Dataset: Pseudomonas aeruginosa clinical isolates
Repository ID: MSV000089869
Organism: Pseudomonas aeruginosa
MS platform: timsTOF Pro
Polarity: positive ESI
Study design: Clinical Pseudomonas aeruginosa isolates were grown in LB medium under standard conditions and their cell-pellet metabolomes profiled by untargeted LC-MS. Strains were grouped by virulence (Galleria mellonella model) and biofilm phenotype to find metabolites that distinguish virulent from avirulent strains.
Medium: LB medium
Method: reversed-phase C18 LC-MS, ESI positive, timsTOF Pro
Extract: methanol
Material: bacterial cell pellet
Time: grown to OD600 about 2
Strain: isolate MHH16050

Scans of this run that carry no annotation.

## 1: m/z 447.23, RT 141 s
# Mass, rel_int
56.83, 1322
61.75, 473
70.73, 8276
74.69, 497
84.62, 2084
86.62, 1515
88.54, 417
101.50, 737
104.42, 2428
120.25, 545
127.28, 417
129.28, 1259
130.24, 409
146.12, 1531
147.17, 1971
175.00, 1154
186.96, 513
202.89, 986
218.84, 561
225.91, 809
236.83, 489
243.91, 10000
244.91, 1266
247.82, 433
257.89, 425
315.10, 497
348.22, 569
447.23, 1210

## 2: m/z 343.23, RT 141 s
# Mass, rel_int
56.83, 732
69.74, 557
70.73, 10000
72.73, 1625
84.58, 1142
84.62, 878
85.61, 542
86.62, 1421
87.61, 600
102.44, 718
125.28, 2593
126.27, 513
130.22, 1478
132.26, 2666
147.13, 1611
147.17, 513
153.09, 644
169.07, 1127
186.97, 630
194.90, 4011
195.90, 878
196.95, 1698
211.88, 1011
214.91, 864
216.85, 1025
226.86, 527
243.87, 6265
244.88, 600

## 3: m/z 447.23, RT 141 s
# Mass, rel_int
56.83, 476
61.75, 764
70.73, 10000
71.72, 443
84.58, 640
84.62, 2086
86.62, 1257
88.54, 403
101.47, 443
101.50, 748
104.42, 1593
129.28, 1429
130.24, 698
130.25, 1027
146.12, 1561
147.17, 723
167.03, 403
175.00, 1700
197.93, 427
202.90, 411
208.91, 468
225.91, 1142
236.84, 485
243.91, 9429
244.91, 1265
260.89, 1331
315.09, 920
447.23, 854

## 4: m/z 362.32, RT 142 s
# Mass, rel_int
55.84, 717
57.83, 682
68.73, 458
72.73, 8608
73.72, 579
84.58, 1243
84.62, 596
86.62, 976
88.54, 941
96.52, 484
101.42, 449
102.44, 1097
110.39, 1002
127.28, 449
130.22, 881
136.17, 898
138.20, 613
142.17, 544
148.11, 2107
155.09, 613
169.03, 1503
184.92, 967
186.96, 10000
187.96, 933
214.87, 1157
227.80, 916
238.85, 466
244.82, 639

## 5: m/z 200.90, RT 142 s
# Mass, rel_int
56.83, 713
72.73, 108
84.58, 10000
84.62, 165
85.58, 538
90.54, 4426
91.54, 176
110.38, 106
155.05, 165
155.09, 1071
200.89, 152

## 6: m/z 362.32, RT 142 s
# Mass, rel_int
55.84, 1567
56.83, 416
70.73, 498
72.73, 5688
84.58, 2327
86.62, 539
88.54, 1028
90.54, 457
96.52, 629
98.44, 482
102.44, 751
130.22, 735
131.22, 490
132.26, 408
133.21, 424
136.17, 939
142.17, 596
148.11, 1404
151.09, 465
154.08, 416
156.08, 498
157.06, 653
169.03, 792
186.96, 10000
187.96, 743
200.90, 808
213.90, 841
262.84, 881

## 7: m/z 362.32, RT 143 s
# Mass, rel_int
55.84, 510
70.69, 900
72.73, 4377
73.72, 407
82.62, 327
84.58, 1920
84.62, 338
86.62, 602
88.54, 665
99.50, 441
102.44, 573
124.29, 355
127.28, 659
130.22, 734
136.17, 768
142.17, 802
148.11, 923
164.02, 476
169.03, 390
170.01, 321
186.96, 10000
187.96, 584
188.96, 361
214.88, 613
227.80, 579
243.83, 642
244.82, 476
262.84, 522

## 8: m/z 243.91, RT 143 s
# Mass, rel_int
55.84, 1066
60.79, 1160
70.73, 10000
83.61, 1097
84.58, 4766
84.62, 1129
86.62, 1129
96.49, 1473
98.44, 941
98.51, 1003
101.46, 972
110.38, 1410
129.28, 3228
132.17, 1191
133.21, 1285
147.17, 2727
153.58, 1003
154.06, 909
162.55, 1097
172.04, 2007
179.95, 1035
181.00, 1317
182.84, 1035
197.95, 1348
199.94, 1003
202.88, 1035
209.87, 941
216.80, 1285

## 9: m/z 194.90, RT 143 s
# Mass, rel_int
55.81, 604
56.83, 981
57.74, 629
69.74, 1182
70.73, 5107
79.61, 515
81.64, 679
84.58, 729
84.62, 3157
86.62, 2439
92.52, 465
98.48, 969
110.39, 805
114.23, 440
125.28, 10000
126.22, 478
134.17, 440
135.18, 277
150.10, 541
152.10, 226
152.99, 339
153.08, 1409
166.91, 365
176.83, 465
176.96, 201
177.96, 264
180.79, 365
194.90, 1824

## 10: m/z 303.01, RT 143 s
# Mass, rel_int
55.84, 371
70.73, 2314
72.73, 1495
75.67, 971
82.62, 448
84.58, 666
84.63, 1026
86.62, 10000
87.57, 2542
106.41, 469
110.38, 480
129.28, 1451
132.26, 426
133.21, 7871
143.16, 502
143.20, 7627
144.20, 1310
145.13, 557
171.04, 873
171.07, 349
175.93, 426
182.98, 393
183.97, 349
202.90, 546
239.88, 688
240.86, 382
245.88, 393
285.93, 448

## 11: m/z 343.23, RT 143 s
# Mass, rel_int
55.84, 1173
70.73, 10000
71.72, 837
72.72, 2832
84.58, 4304
84.62, 1675
86.58, 819
86.62, 4600
125.28, 3967
126.27, 1508
130.22, 2141
132.25, 5137
136.19, 782
144.14, 875
147.13, 3130
166.01, 764
168.07, 801
169.07, 2720
181.96, 764
183.98, 764
194.90, 4656
209.85, 837
211.88, 2085
212.88, 1006
226.86, 1545
243.87, 6313
254.75, 894
312.93, 1042

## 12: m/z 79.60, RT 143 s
# Mass, rel_int
47.85, 397
48.84, 130
49.81, 544
61.71, 190
61.73, 132
61.75, 1251
62.75, 622
63.71, 676
64.71, 10000
65.71, 112
79.58, 117
79.60, 4753

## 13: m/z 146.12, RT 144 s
# Mass, rel_int
51.84, 1509
57.74, 1622
66.74, 2001
71.67, 1169
77.64, 1207
84.62, 1395
86.58, 1094
90.54, 1057
91.53, 2189
92.52, 2001
100.43, 2603
102.42, 1320
104.42, 1320
111.82, 1886
128.23, 10000
129.23, 2189
146.12, 6602

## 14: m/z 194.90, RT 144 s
# Mass, rel_int
55.85, 868
59.75, 951
60.80, 1136
69.74, 1405
70.69, 682
70.73, 6445
75.65, 889
84.58, 2046
84.62, 2397
109.30, 1178
111.39, 723
123.27, 765
125.28, 10000
127.31, 951
131.25, 745
133.22, 826
149.11, 496
151.03, 517
153.09, 2273
153.12, 620
160.07, 992
170.90, 723
194.90, 1715

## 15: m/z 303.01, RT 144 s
# Mass, rel_int
72.73, 2035
74.65, 981
75.67, 853
84.58, 587
84.62, 541
86.62, 8174
87.57, 890
88.54, 871
103.30, 431
106.40, 523
115.33, 835
129.28, 1348
133.21, 6641
134.21, 504
138.13, 294
140.18, 312
143.20, 10000
144.20, 1017
160.90, 312
176.94, 284
185.95, 376
202.90, 844
204.88, 495
215.91, 376
225.88, 294
228.88, 312
234.83, 284
245.89, 294

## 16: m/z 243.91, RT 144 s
# Mass, rel_int
56.83, 1448
70.73, 10000
84.58, 3750
84.62, 2433
86.62, 7104
88.54, 954
96.48, 1184
100.44, 1085
102.48, 1118
106.93, 1481
115.32, 1118
122.29, 1085
129.24, 1118
129.28, 1250
130.26, 2203
145.14, 1283
147.13, 954
147.17, 855
148.16, 1216
157.10, 954
166.90, 1415
168.89, 1216
171.99, 888
178.97, 2368
184.92, 1611
201.85, 1085
238.86, 1184
239.88, 1184

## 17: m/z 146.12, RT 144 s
# Mass, rel_int
52.84, 1357
63.75, 1240
75.64, 3101
77.64, 1589
84.62, 5190
91.54, 3101
91.55, 543
92.28, 543
94.98, 1589
99.39, 1085
100.52, 1318
103.43, 1357
104.91, 1899
108.41, 1434
117.32, 1899
118.32, 4226
128.23, 10000
128.32, 659
146.12, 4922

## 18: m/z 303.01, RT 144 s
# Mass, rel_int
70.69, 700
70.73, 2047
72.73, 3235
74.65, 827
75.67, 710
84.58, 668
84.62, 1453
86.62, 7773
87.57, 2524
116.34, 647
129.28, 901
132.25, 551
133.21, 7773
134.20, 679
143.20, 10000
144.20, 732
145.11, 329
147.17, 562
157.10, 424
171.04, 604
177.97, 361
182.99, 424
202.90, 551
212.85, 551
212.91, 381
263.89, 435
272.92, 339
303.00, 381

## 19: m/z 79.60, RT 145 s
# Mass, rel_int
47.85, 979
49.81, 744
61.75, 1024
62.75, 640
63.71, 190
63.75, 131
64.71, 10000
65.68, 114
65.71, 118
66.18, 152
79.57, 280
79.60, 5513

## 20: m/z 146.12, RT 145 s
# Mass, rel_int
51.85, 1815
56.83, 2074
57.74, 1556
58.78, 1815
63.75, 1334
65.74, 1890
71.17, 1963
73.65, 1630
75.64, 1556
77.64, 1777
84.62, 2371
86.58, 2888
91.53, 3076
107.86, 2001
118.32, 4927
128.23, 10000
129.03, 518
129.22, 2186
146.12, 8296

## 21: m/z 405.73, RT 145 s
# Mass, rel_int
60.79, 2732
61.79, 572
70.73, 9937
71.72, 673
84.58, 2161
86.62, 1232
87.61, 572
98.48, 1487
114.27, 648
116.34, 1689
120.30, 546
123.31, 635
125.28, 546
132.26, 597
148.11, 673
152.08, 1487
159.06, 661
161.07, 3088
167.02, 635
173.04, 546
200.89, 673
204.92, 889
216.85, 966
216.89, 10000
217.89, 864
220.85, 610
269.33, 584
299.99, 546

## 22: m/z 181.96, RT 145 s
# Mass, rel_int
65.75, 1038
67.74, 859
77.64, 1896
79.64, 769
81.64, 1038
82.62, 823
84.62, 751
89.53, 859
91.53, 4829
91.55, 912
95.49, 1163
103.43, 823
107.39, 1467
119.30, 2505
123.26, 3738
136.20, 10000
147.10, 340
152.08, 536
155.00, 358
165.01, 1610
166.01, 591
173.01, 572

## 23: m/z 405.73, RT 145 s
# Mass, rel_int
70.73, 7695
71.72, 725
74.69, 745
82.58, 467
84.58, 1251
84.62, 626
86.62, 1837
90.55, 427
98.48, 486
109.36, 437
116.34, 2255
120.31, 497
130.22, 606
143.16, 526
147.13, 685
148.11, 894
161.07, 1182
171.04, 437
202.94, 457
206.87, 497
216.89, 10000
217.89, 1638
222.83, 944
228.87, 576
234.82, 437
257.89, 556
267.31, 486
396.60, 457

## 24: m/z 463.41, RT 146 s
# Mass, rel_int
60.79, 744
70.73, 320
72.73, 3118
74.69, 898
84.58, 3274
84.62, 386
86.62, 10000
87.61, 931
102.44, 1245
127.24, 336
127.28, 347
129.24, 375
130.22, 1223
147.13, 656
148.11, 2695
149.11, 325
159.10, 2244
186.96, 1339
188.93, 584
216.85, 1251
239.84, 732
240.82, 1262
246.87, 650
251.82, 557
257.85, 1096
260.89, 7671
261.90, 793
275.89, 430

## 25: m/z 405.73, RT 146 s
# Mass, rel_int
56.83, 1143
60.79, 1481
70.73, 9307
72.73, 439
74.69, 3464
84.58, 1700
86.62, 1005
87.60, 430
87.61, 484
96.48, 402
98.48, 750
110.31, 503
116.34, 1609
143.16, 695
143.20, 576
148.11, 1060
161.07, 439
171.04, 439
176.98, 411
186.93, 421
202.88, 539
202.94, 411
205.92, 558
212.87, 640
216.89, 10000
217.89, 1170
224.86, 448
230.85, 493

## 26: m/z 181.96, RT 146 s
# Mass, rel_int
57.74, 1215
61.73, 1052
61.75, 1028
77.64, 1799
80.62, 1075
84.62, 1075
91.53, 5562
95.50, 1005
98.39, 1121
101.33, 1753
107.39, 2710
118.32, 2079
119.30, 3645
120.13, 444
121.30, 1005
123.26, 3901
136.20, 10000
136.82, 327
141.03, 608
141.18, 1355
142.05, 1495
143.04, 397
147.10, 795
154.08, 677
168.90, 467
181.94, 654
181.98, 771

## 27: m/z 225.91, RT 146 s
# Mass, rel_int
55.85, 363
56.83, 443
70.73, 8340
74.63, 531
78.64, 255
84.58, 558
84.62, 2109
86.62, 1552
98.47, 289
98.48, 336
102.37, 269
112.33, 322
125.28, 3357
126.27, 564
129.28, 443
134.15, 201
135.07, 222
135.16, 322
136.24, 269
143.05, 215
147.17, 269
153.08, 363
154.09, 1498
167.96, 255
176.88, 242
208.92, 10000
209.92, 490
225.91, 933

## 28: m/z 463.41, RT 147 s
# Mass, rel_int
56.83, 780
58.83, 525
60.79, 982
69.74, 1978
72.73, 5503
74.69, 1257
84.58, 6914
85.58, 565
86.62, 10000
102.44, 2098
114.38, 793
129.24, 962
130.22, 1970
131.21, 525
147.13, 2179
148.11, 3213
159.10, 3376
186.96, 2267
194.90, 484
216.85, 1520
240.82, 1036
246.87, 1245
257.86, 2252
258.86, 1123
260.89, 6328
261.90, 572
262.90, 652
275.89, 780

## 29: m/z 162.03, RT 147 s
# Mass, rel_int
55.81, 1317
58.75, 2418
58.83, 4980
59.75, 10000
61.73, 1602
68.73, 3772
71.16, 1209
77.64, 1602
82.62, 1530
87.51, 2063
89.49, 1743
93.53, 1209
104.39, 1849
105.36, 2418
106.42, 1281
116.33, 3879
133.16, 605
146.09, 2490
162.02, 1388

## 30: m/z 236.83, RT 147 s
# Mass, rel_int
70.73, 215
72.72, 196
74.65, 1412
77.64, 265
84.58, 174
84.62, 505
87.61, 155
91.53, 1191
103.43, 483
117.32, 191
118.32, 616
128.23, 2729
129.22, 193
129.23, 382
129.28, 247
130.22, 150
146.12, 10000
147.12, 694
148.09, 149
174.99, 111
